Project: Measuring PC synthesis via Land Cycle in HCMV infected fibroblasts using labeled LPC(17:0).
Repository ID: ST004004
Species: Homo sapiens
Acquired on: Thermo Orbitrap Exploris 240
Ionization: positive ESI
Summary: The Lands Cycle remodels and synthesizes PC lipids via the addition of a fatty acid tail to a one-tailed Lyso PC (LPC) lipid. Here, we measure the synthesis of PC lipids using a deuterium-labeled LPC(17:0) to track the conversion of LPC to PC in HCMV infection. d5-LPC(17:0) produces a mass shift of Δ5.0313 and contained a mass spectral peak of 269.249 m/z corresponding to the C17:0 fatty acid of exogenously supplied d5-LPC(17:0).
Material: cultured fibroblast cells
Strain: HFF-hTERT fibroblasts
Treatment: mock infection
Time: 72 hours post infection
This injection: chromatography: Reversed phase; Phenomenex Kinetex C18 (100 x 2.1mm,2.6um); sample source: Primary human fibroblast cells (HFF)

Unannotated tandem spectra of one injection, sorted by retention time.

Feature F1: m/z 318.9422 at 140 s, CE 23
275.0066 143
276.9857 30
287.0071 54
291.0024 38
304.9272 24
305.0174 999
318.9422 358

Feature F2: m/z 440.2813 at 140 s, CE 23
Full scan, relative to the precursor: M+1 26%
54.8965 93
80.9478 139
175.8636 85
195.1570 89
311.1294 999
322.0079 76
425.9500 683
426.9483 283

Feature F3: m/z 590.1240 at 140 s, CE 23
70.2207 999
78.2847 840
91.2383 825
114.5305 804
116.6954 744
118.0508 923
166.5932 803
269.4487 894
288.5686 909
323.0991 800
341.6181 759

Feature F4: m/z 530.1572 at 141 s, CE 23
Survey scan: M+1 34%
72.9957 241
111.0180 259
153.9043 256
201.9845 259
289.7392 318
300.2595 225
392.0101 258
498.9327 999

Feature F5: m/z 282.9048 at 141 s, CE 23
52.0337 914
272.9433 999

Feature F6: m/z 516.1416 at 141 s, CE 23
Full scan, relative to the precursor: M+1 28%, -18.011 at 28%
139.9484 723
173.9844 660
202.0116 617
202.0657 999
325.2096 706

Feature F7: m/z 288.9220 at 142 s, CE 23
90.9766 625
220.9346 999

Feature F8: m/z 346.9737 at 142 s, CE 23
54.9595 37
106.0302 35
113.9346 38
128.0300 34
129.9319 34
276.9855 74
291.0018 654
305.0174 765
307.2581 37
309.0127 104
323.0284 75
332.9583 81
346.9734 999

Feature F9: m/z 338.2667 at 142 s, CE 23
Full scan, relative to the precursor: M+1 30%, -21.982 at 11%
51.9827 28
72.0157 25
75.0681 24
306.9237 28
338.2666 999

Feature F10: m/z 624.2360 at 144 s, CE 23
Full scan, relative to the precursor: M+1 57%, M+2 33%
87.9081 547
96.1203 552
188.8608 533
239.0940 616
295.1024 999
321.0914 589
444.7610 570

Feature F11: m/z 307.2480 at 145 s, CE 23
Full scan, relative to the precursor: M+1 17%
55.9608 143
91.9285 136
292.9991 999

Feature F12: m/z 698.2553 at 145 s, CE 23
80.9480 524
165.8179 444
239.0946 999
239.1548 433
295.1036 894
295.6893 428
352.6574 482
353.2752 435
533.1550 455
643.4308 466

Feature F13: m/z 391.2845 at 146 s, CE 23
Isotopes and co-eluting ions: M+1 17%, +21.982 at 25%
53.4410 730
62.9098 706
72.1550 841
78.1320 890
95.3559 825
105.6573 999
177.5293 807
298.8768 855

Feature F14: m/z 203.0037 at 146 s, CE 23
80.8907 39
109.9687 48
121.1006 41
184.9924 103
188.9876 185
197.0139 43
203.0038 999

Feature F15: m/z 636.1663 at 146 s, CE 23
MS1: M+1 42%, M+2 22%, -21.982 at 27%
275.2560 892
323.7741 835
358.0399 950
534.1833 883
570.4430 932
612.9166 999

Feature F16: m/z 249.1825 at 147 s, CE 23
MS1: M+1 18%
133.9056 5
249.1824 999

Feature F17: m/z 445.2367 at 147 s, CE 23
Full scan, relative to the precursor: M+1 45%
61.9008 74
157.8913 81
270.2898 77
359.0291 248
373.9485 79
414.9713 98
429.0877 100
445.2364 999

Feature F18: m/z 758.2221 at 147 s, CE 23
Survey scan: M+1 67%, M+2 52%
80.9479 120
149.0450 170
167.0558 148
184.9887 44
202.0885 74
221.0845 137
225.0437 83
239.0947 252
281.0513 366
295.1033 107
299.0617 999
313.1153 50
341.0186 99
355.0696 410
359.0285 484
415.0366 405
417.7758 51
429.0886 636
503.1079 616
538.5984 48
596.6441 47
654.6850 44
758.2254 76

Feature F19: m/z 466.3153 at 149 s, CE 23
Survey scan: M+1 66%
51.0011 117
80.9481 143
121.0648 125
244.1468 123
410.9382 160
449.2902 381
455.7670 130
466.3145 999

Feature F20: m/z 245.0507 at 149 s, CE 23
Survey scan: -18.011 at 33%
79.0734 92
201.0244 154
213.0246 134
231.0349 999
245.0507 226

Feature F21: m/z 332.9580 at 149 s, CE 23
78.9188 40
80.9510 41
82.0167 36
84.1103 37
102.9730 50
275.0070 191
276.9853 76
285.0682 39
291.0015 208
303.0403 75
305.0180 387
318.9420 43
332.9582 999

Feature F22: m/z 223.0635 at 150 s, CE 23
55.0637 84
135.1400 117
145.0651 98
223.0635 999

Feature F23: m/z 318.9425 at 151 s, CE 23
82.9579 36
205.0887 33
275.0070 230
276.9872 44
287.0071 77
289.1006 33
291.0009 51
304.9265 35
305.0173 999
318.9420 437

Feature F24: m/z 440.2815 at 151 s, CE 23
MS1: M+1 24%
63.0898 156
78.9568 150
123.0848 149
126.8717 145
138.0086 164
282.7697 165
311.1295 999
425.9524 426
426.9471 269
440.2827 231

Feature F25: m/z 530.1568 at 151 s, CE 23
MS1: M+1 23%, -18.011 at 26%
111.8792 468
135.0237 502
176.7888 507
186.9052 482
384.9349 466
498.9333 999

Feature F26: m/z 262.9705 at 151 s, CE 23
81.0701 44
237.2222 38
248.9549 218
262.9707 999

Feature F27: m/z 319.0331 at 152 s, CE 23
274.0351 37
275.0069 132
276.9853 42
305.0175 999
319.0331 443

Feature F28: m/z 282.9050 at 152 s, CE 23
95.9517 963
248.7509 903
275.8502 999

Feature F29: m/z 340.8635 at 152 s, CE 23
109.2852 968
137.5725 999
137.7508 992
140.7413 889

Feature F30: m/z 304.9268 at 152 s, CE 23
69.9374 24
124.9756 27
201.8994 26
244.1479 27
260.9912 150
272.9911 33
275.0075 43
276.9867 90
277.1660 26
291.0019 999
304.9267 102
